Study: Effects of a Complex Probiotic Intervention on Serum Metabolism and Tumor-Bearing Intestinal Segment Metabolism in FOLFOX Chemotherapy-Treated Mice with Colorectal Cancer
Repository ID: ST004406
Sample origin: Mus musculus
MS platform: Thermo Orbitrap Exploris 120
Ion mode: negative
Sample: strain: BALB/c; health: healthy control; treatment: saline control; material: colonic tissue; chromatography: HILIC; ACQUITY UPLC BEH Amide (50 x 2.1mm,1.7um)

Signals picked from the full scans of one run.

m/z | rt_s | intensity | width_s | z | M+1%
680.072 | 236 | 1.0e6 | 3 | - | -
252.986 | 236 | 9.2e5 | 3 | - | -
580.130 | 236 | 7.0e5 | 3 | 1 | 18
224.980 | 236 | 6.1e5 | 4 | - | -
219.061 | 236 | 6.0e5 | 3 | - | -
702.054 | 236 | 5.2e5 | 3 | - | -
485.056 | 236 | 5.1e5 | 3 | - | -
612.120 | 236 | 4.9e5 | 3 | - | -
285.001 | 236 | 4.7e5 | 3 | - | -
328.006 | 236 | 3.5e5 | 3 | - | -
307.113 | 236 | 3.4e5 | 4 | - | -
507.038 | 236 | 2.8e5 | 4 | - | -
394.054 | 236 | 2.5e5 | 4 | - | -
353.028 | 236 | 2.4e5 | 2 | - | -
116.982 | 236 | 2.3e5 | 4 | - | -
180.990 | 236 | 2.1e5 | 4 | - | -
239.114 | 236 | 2.1e5 | 4 | - | -
313.967 | 236 | 1.9e5 | 10 | - | -
138.979 | 236 | 1.9e5 | 4 | - | -
242.990 | 236 | 1.7e5 | 4 | - | -
579.099 | 236 | 1.6e5 | 3 | - | -
516.050 | 236 | 1.6e5 | 4 | - | -
564.106 | 236 | 1.3e5 | 3 | - | -
191.019 | 237 | 1.8e6 | 7 | - | -
244.022 | 237 | 1.4e6 | 4 | 1 | 6
330.022 | 237 | 6.8e5 | 5 | - | -
347.037 | 237 | 6.1e5 | 4 | - | -
437.000 | 237 | 5.7e5 | 3 | 1 | 25
320.054 | 237 | 5.5e5 | 4 | 1 | 14
247.994 | 237 | 5.5e5 | 4 | - | -
260.088 | 237 | 3.6e5 | 5 | - | -
602.113 | 237 | 2.7e5 | 4 | 1 | 20
245.006 | 237 | 2.4e5 | 5 | - | -
375.057 | 237 | 2.0e5 | 3 | - | -
311.027 | 237 | 1.8e5 | 2 | - | -
343.068 | 238 | 6.2e5 | 4 | - | -
359.042 | 238 | 1.5e5 | 3 | - | -
331.042 | 238 | 1.8e6 | 4 | 1 | 7
146.965 | 238 | 8.9e5 | 3 | - | -
385.029 | 238 | 7.8e5 | 3 | - | -
203.067 | 238 | 6.8e5 | 3 | - | -
407.011 | 238 | 3.1e5 | 3 | - | -
101.980 | 238 | 1.3e5 | 8 | - | -
367.018 | 239 | 1.1e6 | 4 | - | -
312.012 | 239 | 2.8e5 | 3 | - | -
225.099 | 239 | 1.8e5 | 3 | - | -
130.014 | 239 | 1.6e5 | 7 | - | -
377.986 | 240 | 8.2e5 | 4 | - | -
419.053 | 240 | 7.7e5 | 4 | - | -
334.993 | 240 | 7.5e5 | 3 | - | -
537.095 | 240 | 7.4e5 | 3 | 1 | 23
312.854 | 240 | 5.1e5 | 7 | - | -
297.996 | 240 | 4.9e5 | 3 | - | -
497.936 | 240 | 3.2e5 | 3 | - | -
310.853 | 240 | 3.1e5 | 6 | - | -
341.986 | 240 | 3.1e5 | 2 | - | -
306.856 | 240 | 2.7e5 | 7 | - | -
399.967 | 240 | 2.7e5 | 5 | - | -
348.915 | 240 | 2.7e5 | 5 | - | -
314.856 | 240 | 1.9e5 | 7 | - | -
393.960 | 240 | 1.8e5 | 4 | - | -
415.942 | 240 | 1.6e5 | 2 | - | -
308.854 | 240 | 1.6e5 | 7 | - | -
441.034 | 240 | 1.4e5 | 3 | - | -
353.003 | 240 | 1.4e5 | 3 | - | -
356.004 | 240 | 1.1e6 | 4 | - | -
352.831 | 240 | 9.0e5 | 3 | - | -
314.875 | 240 | 7.6e5 | 2 | - | -
238.890 | 240 | 5.6e5 | 3 | - | -
288.986 | 240 | 5.3e5 | 3 | - | -
404.042 | 240 | 5.2e5 | 4 | - | -
178.962 | 240 | 3.9e5 | 4 | - | -
98.964 | 240 | 3.5e5 | 3 | - | -
118.942 | 240 | 3.4e5 | 4 | - | -
358.838 | 240 | 3.3e5 | 3 | - | -
97.959 | 240 | 3.2e5 | 3 | - | -
176.933 | 240 | 3.0e5 | 3 | - | -
218.943 | 240 | 2.7e5 | 3 | - | -
251.979 | 240 | 2.0e5 | 4 | - | -
254.864 | 240 | 2.0e5 | 3 | - | -
178.950 | 240 | 1.8e5 | 3 | - | -
429.009 | 240 | 1.7e5 | 3 | - | -
329.248 | 240 | 1.3e5 | 88 | - | -
298.980 | 241 | 1.6e6 | 4 | - | -
563.121 | 241 | 1.3e6 | 3 | 1 | 23
232.882 | 241 | 1.0e6 | 3 | - | -
456.806 | 241 | 8.9e5 | 3 | - | -
256.969 | 241 | 7.2e5 | 3 | - | -
472.780 | 241 | 7.1e5 | 3 | - | -
661.089 | 241 | 6.6e5 | 3 | - | -
200.944 | 241 | 6.2e5 | 5 | - | -
328.990 | 241 | 6.0e5 | 3 | - | -
218.904 | 241 | 4.8e5 | 3 | - | -
260.872 | 241 | 3.2e5 | 3 | - | -
156.926 | 241 | 2.8e5 | 3 | - | -
276.846 | 241 | 2.5e5 | 3 | - | -
374.813 | 241 | 2.4e5 | 3 | - | -
281.057 | 241 | 2.1e5 | 3 | - | -
354.061 | 241 | 1.9e5 | 4 | - | -
236.007 | 241 | 1.6e5 | 2 | - | -
